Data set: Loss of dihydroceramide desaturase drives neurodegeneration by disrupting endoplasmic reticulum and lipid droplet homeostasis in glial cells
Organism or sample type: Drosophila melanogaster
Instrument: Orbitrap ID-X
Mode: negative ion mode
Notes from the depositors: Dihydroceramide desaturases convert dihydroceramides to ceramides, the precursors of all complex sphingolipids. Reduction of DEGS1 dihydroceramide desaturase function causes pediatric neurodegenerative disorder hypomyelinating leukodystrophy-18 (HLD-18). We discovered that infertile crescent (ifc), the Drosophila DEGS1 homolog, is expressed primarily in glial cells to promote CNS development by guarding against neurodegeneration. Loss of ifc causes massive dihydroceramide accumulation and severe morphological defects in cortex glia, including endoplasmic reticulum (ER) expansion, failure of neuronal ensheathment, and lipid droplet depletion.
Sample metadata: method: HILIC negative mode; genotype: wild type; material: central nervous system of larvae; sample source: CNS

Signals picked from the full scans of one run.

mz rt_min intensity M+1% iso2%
316.890 2.41 2.1e3 - -
185.118 2.41 2.1e3 - -
337.898 2.41 1.8e3 - -
135.943 2.44 8.0e3 - -
154.947 2.44 8.0e3 - -
101.061 2.44 5.8e3 - -
110.940 2.44 4.8e3 - -
105.019 2.44 3.2e3 - -
112.040 2.44 2.6e3 - -
161.045 2.44 2.3e3 - -
139.938 2.44 2.3e3 - -
91.040 2.47 4.1e3 - -
141.030 2.47 3.0e3 - -
146.046 2.47 2.8e3 - -
74.991 2.47 2.4e3 - -
138.019 2.47 2.4e3 - -
100.040 2.47 2.3e3 - -
77.014 2.47 2.1e3 - -
100.926 2.47 2.0e3 - -
102.056 2.50 5.2e3 - -
101.024 2.50 5.0e3 - -
117.019 2.50 4.3e3 - -
130.051 2.50 3.9e3 - -
99.045 2.50 3.7e3 - -
145.050 2.50 3.4e3 - -
136.943 2.54 8.6e3 - -
81.046 2.54 3.4e3 - -
158.036 2.54 2.8e3 - -
164.071 2.54 2.8e3 - -
185.155 2.54 2.3e3 - -
91.040 2.57 1.6e4 - -
123.902 2.57 8.6e3 - -
143.108 2.57 6.3e3 - -
195.906 2.57 5.5e3 - -
134.045 2.57 5.1e3 - -
142.051 2.57 4.8e3 - -
171.102 2.57 4.7e3 - -
125.900 2.57 3.3e3 - -
99.009 2.57 3.0e3 - -
104.025 2.57 3.0e3 - -
130.041 2.60 6.4e3 - -
194.903 2.60 5.7e3 - -
156.041 2.60 5.6e3 - -
171.067 2.60 4.9e3 - -
118.041 2.60 4.4e3 - -
115.040 2.60 4.0e3 - -
181.052 2.60 3.9e3 - -
144.056 2.60 3.7e3 - -
148.051 2.60 3.4e3 - -
71.014 2.60 3.4e3 - -
162.031 2.60 3.3e3 - -
146.046 2.60 3.1e3 - -
130.957 2.60 2.9e3 - -
119.947 2.60 2.6e3 - -
192.911 2.60 2.2e3 - -
143.035 2.63 6.1e3 - -
147.030 2.63 5.5e3 - -
155.046 2.63 5.2e3 - -
170.997 2.63 4.5e3 - -
154.026 2.63 3.8e3 - -
136.040 2.63 2.4e3 - -
136.863 2.63 2.4e3 - -
171.832 2.63 2.3e3 - -
157.087 2.63 2.2e3 - -
135.895 2.66 1.9e4 - -
132.900 2.66 8.0e3 - -
167.837 2.66 6.3e3 - -
109.041 2.66 4.4e3 - -
134.864 2.66 4.0e3 - -
132.056 2.66 3.1e3 - -
104.025 2.66 2.3e3 - -
153.007 2.66 1.8e3 - -
171.139 2.69 4.8e3 - -
110.940 2.69 4.6e3 - -
232.925 2.69 4.0e3 - -
142.041 2.69 4.0e3 - -
117.030 2.69 3.6e3 - -
153.030 2.69 3.0e3 - -
111.937 2.69 2.9e3 - -
68.996 2.69 2.5e3 - -
273.076 2.69 2.4e3 - -
159.041 2.69 2.2e3 - -
120.020 2.69 2.2e3 - -
162.956 2.69 1.8e3 - -
210.052 2.69 1.7e3 - -
142.051 2.72 4.8e3 - -
88.004 2.72 4.4e3 - -
117.019 2.72 3.9e3 - -
111.056 2.72 3.8e3 - -
286.912 2.72 2.8e3 - -
201.077 2.72 2.2e3 - -
119.035 2.72 2.0e3 - -
84.009 2.72 1.9e3 - -
210.932 2.75 1.4e4 - -
136.890 2.75 1.0e4 - -
97.040 2.75 6.3e3 - -
110.025 2.75 6.0e3 - -
132.020 2.75 5.1e3 - -
102.020 2.75 4.5e3 - -
162.031 2.75 3.9e3 - -
173.009 2.75 3.0e3 - -
143.071 2.75 3.0e3 - -
440.874 2.75 2.8e3 - -
117.056 2.75 2.4e3 - -
187.072 2.75 2.0e3 - -
243.124 2.75 2.0e3 - -
173.056 2.75 1.8e3 - -
312.909 2.78 1.9e4 25 44
157.052 2.78 1.5e4 11 -
258.921 2.78 1.2e4 - -
208.986 2.78 9.1e3 - -
172.063 2.78 8.0e3 - -
159.031 2.78 6.9e3 - -
137.892 2.78 6.4e3 - -
96.009 2.78 5.3e3 - -
339.200 2.78 4.2e3 - -
117.030 2.78 3.9e3 - -
169.834 2.78 3.7e3 - -
208.931 2.78 3.4e3 - -
209.934 2.78 3.3e3 - -
275.935 2.78 3.0e3 - -
172.028 2.78 2.9e3 - -
210.983 2.78 2.8e3 - -
257.925 2.78 2.8e3 - -
417.180 2.78 2.8e3 - -
134.036 2.78 2.8e3 - -
135.020 2.78 2.7e3 - -
105.019 2.78 2.5e3 - -
333.916 2.78 2.2e3 - -
169.062 2.78 2.1e3 - -
307.166 2.78 1.8e3 - -
329.153 2.78 1.8e3 - -
227.092 2.78 1.7e3 - -
133.041 2.81 6.3e3 - -
92.927 2.81 6.1e3 - -
136.051 2.81 5.6e3 - -
112.004 2.81 5.3e3 - -
171.067 2.81 5.2e3 - -
129.056 2.81 5.2e3 - -
110.940 2.81 5.0e3 - -
311.912 2.81 4.5e3 - -
125.900 2.81 3.7e3 - -
130.996 2.81 3.1e3 - -
277.931 2.81 2.6e3 - -
153.007 2.81 2.6e3 - -
77.014 2.81 2.5e3 - -
434.894 2.81 2.4e3 45 48
225.026 2.81 2.2e3 - -
154.017 2.81 2.2e3 - -
144.030 2.81 2.2e3 - -
205.074 2.81 2.0e3 - -
178.054 2.81 1.9e3 - -
380.906 2.81 1.7e3 - -
243.062 2.84 1.9e4 - -
94.925 2.84 1.8e4 - -
130.957 2.84 1.1e4 - -
169.098 2.84 9.2e3 - -
110.025 2.84 6.5e3 - -
173.495 2.84 5.8e3 - -
143.035 2.84 5.6e3 - -
187.097 2.84 5.2e3 - -
137.035 2.84 4.8e3 - -
128.999 2.84 4.7e3 - -
132.954 2.84 4.2e3 - -
117.019 2.84 4.2e3 - -
306.058 2.84 4.0e3 - -
119.947 2.84 3.5e3 - -
144.020 2.84 3.4e3 - -
94.924 2.84 3.2e3 - -
294.179 2.84 2.9e3 - -
139.051 2.84 2.8e3 - -
203.057 2.84 2.6e3 - -
115.051 2.84 2.4e3 - -
185.082 2.84 2.1e3 - -
155.036 2.84 2.0e3 - -
147.056 2.84 2.0e3 - -
223.029 2.84 2.0e3 - -
164.035 2.84 1.9e3 - -
251.078 2.84 1.8e3 - -
110.036 2.84 1.8e3 - -
276.932 2.87 1.3e4 - -
329.923 2.87 6.7e3 - -
125.036 2.87 4.7e3 - -
181.052 2.87 3.6e3 - -
130.051 2.87 3.5e3 - -
269.213 2.87 3.3e3 - -
154.026 2.87 3.2e3 - -
135.045 2.87 2.9e3 - -
164.046 2.87 2.6e3 - -
393.278 2.87 2.1e3 - -
89.969 2.87 1.9e3 - -
132.868 2.90 1.8e4 - -
98.966 2.90 1.4e4 - -
142.973 2.90 3.4e3 - -
140.975 2.90 3.1e3 - -
119.035 2.90 2.3e3 - -
127.015 2.90 2.2e3 - -
158.047 2.90 2.2e3 - -
108.902 2.90 2.1e3 - -
132.020 2.97 4.8e3 - -
157.077 2.97 3.7e3 - -
129.092 2.97 2.5e3 - -
219.078 3.00 4.3e3 - -
122.036 3.00 4.0e3 - -
137.892 3.00 3.2e3 - -
164.012 3.00 2.6e3 - -
138.019 3.00 1.8e3 - -
125.900 3.03 3.7e3 - -
115.076 3.03 2.8e3 - -
134.036 3.03 2.7e3 - -
136.863 3.06 4.9e3 - -
94.979 3.09 5.4e3 - -
144.056 3.09 3.3e3 - -
125.946 3.09 2.7e3 - -
92.025 3.12 1.5e4 - -
130.041 3.12 8.0e3 - -
102.020 3.12 6.4e3 - -
159.031 3.12 6.4e3 - -
142.973 3.12 6.2e3 - -
140.976 3.12 6.0e3 - -
162.982 3.12 5.0e3 - -
125.035 3.12 4.9e3 - -
89.970 3.12 4.8e3 - -
120.057 3.12 4.0e3 - -
154.018 3.12 3.4e3 - -
74.940 3.12 3.2e3 - -
94.005 3.12 2.9e3 - -
110.940 3.12 2.7e3 - -
195.976 3.12 2.7e3 - -
154.026 3.12 2.7e3 - -
254.939 3.12 2.0e3 - -
80.975 3.12 2.0e3 - -
143.035 3.16 5.7e3 - -
68.996 3.16 2.1e3 - -
199.954 3.16 1.9e3 - -
133.040 3.22 5.6e3 - -
112.051 3.22 5.1e3 - -
108.020 3.22 3.2e3 - -
110.940 3.22 3.0e3 - -
105.046 3.22 2.3e3 - -
127.051 3.22 2.2e3 - -
134.061 3.22 1.8e3 - -
129.055 3.25 3.7e3 - -
75.009 3.25 3.5e3 - -
130.051 3.25 3.0e3 - -
119.035 3.25 2.9e3 - -
93.019 3.25 2.3e3 - -
96.922 3.25 2.2e3 - -
174.956 3.25 1.9e3 - -
255.229 3.28 1.2e4 - -
140.976 3.28 4.5e3 - -
94.013 3.28 4.0e3 - -
105.019 3.28 3.5e3 - -
154.025 3.28 3.1e3 - -
128.999 3.28 2.8e3 - -
169.833 3.28 1.8e3 - -
83.024 3.31 1.2e4 - -
117.056 3.31 2.0e3 - -
101.024 3.34 3.2e3 - -
147.030 3.34 3.0e3 - -
93.034 3.34 1.8e3 - -
81.046 3.34 1.7e3 - -
200.048 3.38 1.4e4 15 94
164.069 3.38 1.1e4 - -
134.866 3.38 9.5e3 - -
68.013 3.38 7.1e3 - -
75.009 3.38 4.0e3 - -
105.019 3.38 3.3e3 - -
145.052 3.38 2.6e3 - -
144.020 3.38 2.6e3 - -
108.902 3.38 2.2e3 - -
198.954 3.41 1.3e4 - -
132.929 3.41 4.9e3 - -
125.900 3.41 4.7e3 - -
89.970 3.41 4.1e3 - -
142.041 3.41 4.1e3 - -
146.046 3.41 3.6e3 - -
122.036 3.41 3.5e3 - -
84.020 3.41 2.7e3 - -
132.030 3.41 2.4e3 - -
99.009 3.41 2.1e3 - -
133.052 3.41 2.0e3 - -
68.996 3.41 2.0e3 - -
184.028 3.41 2.0e3 - -
202.062 3.41 1.9e3 - -
119.947 3.41 1.8e3 - -
178.051 3.44 2.1e4 - -
157.052 3.44 1.2e4 - -
133.041 3.44 6.2e3 - -
159.031 3.44 5.4e3 - -
136.051 3.44 4.6e3 - -
125.035 3.44 4.3e3 - -
147.045 3.44 3.5e3 - -
110.940 3.44 3.0e3 - -
128.999 3.44 2.8e3 - -
74.940 3.44 2.4e3 - -
119.035 3.44 2.2e3 - -
144.030 3.44 1.9e3 - -
124.040 3.44 1.9e3 - -
156.041 3.47 9.5e3 - -
290.776 3.47 7.0e3 - -
252.942 3.47 5.4e3 - -
143.035 3.47 4.9e3 - -
147.030 3.47 3.9e3 - -
132.954 3.47 3.9e3 - -
88.004 3.47 3.8e3 - -
197.958 3.47 3.5e3 - -
130.051 3.47 3.0e3 - -
108.020 3.47 3.0e3 - -
96.922 3.47 2.7e3 - -
171.012 3.47 1.9e3 - -
139.051 3.50 2.4e3 - -
115.040 3.50 2.3e3 - -
118.030 3.50 2.3e3 - -
132.900 3.50 2.2e3 - -
356.916 3.50 1.9e3 - -
136.863 3.53 6.8e3 - -
112.984 3.56 1.4e4 - -
92.025 3.56 1.3e4 - -
134.865 3.56 1.1e4 - -
226.993 3.56 4.9e3 - -
85.004 3.56 4.6e3 - -
132.866 3.56 4.5e3 - -
164.012 3.56 3.3e3 - -
70.946 3.59 1.8e4 - -
72.943 3.59 1.7e4 - -
87.973 3.59 8.0e3 - -
162.982 3.59 7.1e3 - -
140.976 3.59 6.9e3 - -
142.973 3.59 5.5e3 - -
70.945 3.59 4.6e3 - -
72.942 3.59 4.1e3 - -
112.004 3.59 3.9e3 - -
154.018 3.59 3.1e3 - -
109.041 3.59 2.7e3 - -
99.009 3.59 2.6e3 - -
193.979 3.59 2.0e3 - -
135.020 3.59 2.0e3 - -
108.920 3.59 1.7e3 - -
169.098 3.63 1.4e4 7 -
136.863 3.63 7.0e3 - -
89.970 3.63 4.8e3 - -
112.051 3.63 4.0e3 - -
132.929 3.63 4.0e3 - -
205.075 3.63 3.8e3 - -
187.097 3.63 3.4e3 - -
135.029 3.63 2.3e3 - -
152.996 3.63 2.2e3 - -
214.027 3.63 2.2e3 - -
179.056 3.66 1.1e4 - -
136.051 3.66 4.3e3 - -
111.019 3.66 3.6e3 - -
132.057 3.66 2.3e3 - -
68.996 3.66 2.0e3 - -
91.021 3.69 2.1e4 - -
226.993 3.69 1.8e4 - -
179.056 3.69 1.8e4 - -
210.932 3.69 1.1e4 - -
141.030 3.69 1.1e4 - -
131.046 3.69 9.5e3 - -
147.030 3.69 7.6e3 - -
170.997 3.69 7.3e3 - -
95.025 3.69 6.5e3 - -
137.035 3.69 6.2e3 - -
132.030 3.69 5.8e3 - -
173.057 3.69 5.6e3 - -
118.041 3.69 4.7e3 - -
226.013 3.69 4.7e3 - -
116.034 3.69 4.4e3 - -
173.009 3.69 4.3e3 - -
111.008 3.69 4.1e3 - -
120.057 3.69 3.3e3 - -
142.998 3.69 3.0e3 - -
172.028 3.69 3.0e3 - -
228.990 3.69 3.0e3 - -
130.014 3.69 2.5e3 - -
217.108 3.69 2.1e3 - -
67.030 3.69 2.0e3 - -
194.057 3.69 1.9e3 - -
255.229 3.72 1.4e4 - -
319.097 3.72 9.7e3 - -
143.035 3.72 7.0e3 - -
96.009 3.72 7.0e3 - -
88.003 3.72 5.9e3 - -
142.051 3.72 5.9e3 - -
116.072 3.72 5.8e3 - -
143.071 3.72 4.5e3 - -
102.056 3.72 4.3e3 - -
110.025 3.72 4.1e3 - -
144.057 3.72 3.9e3 - -
130.051 3.72 3.9e3 - -
108.020 3.72 3.1e3 - -
119.035 3.72 3.0e3 - -
136.040 3.72 2.8e3 - -
93.035 3.72 2.4e3 - -
94.005 3.72 2.3e3 - -
123.056 3.72 2.1e3 - -
127.015 3.72 2.0e3 - -
150.031 3.72 1.9e3 - -
305.081 3.75 1.6e4 - -
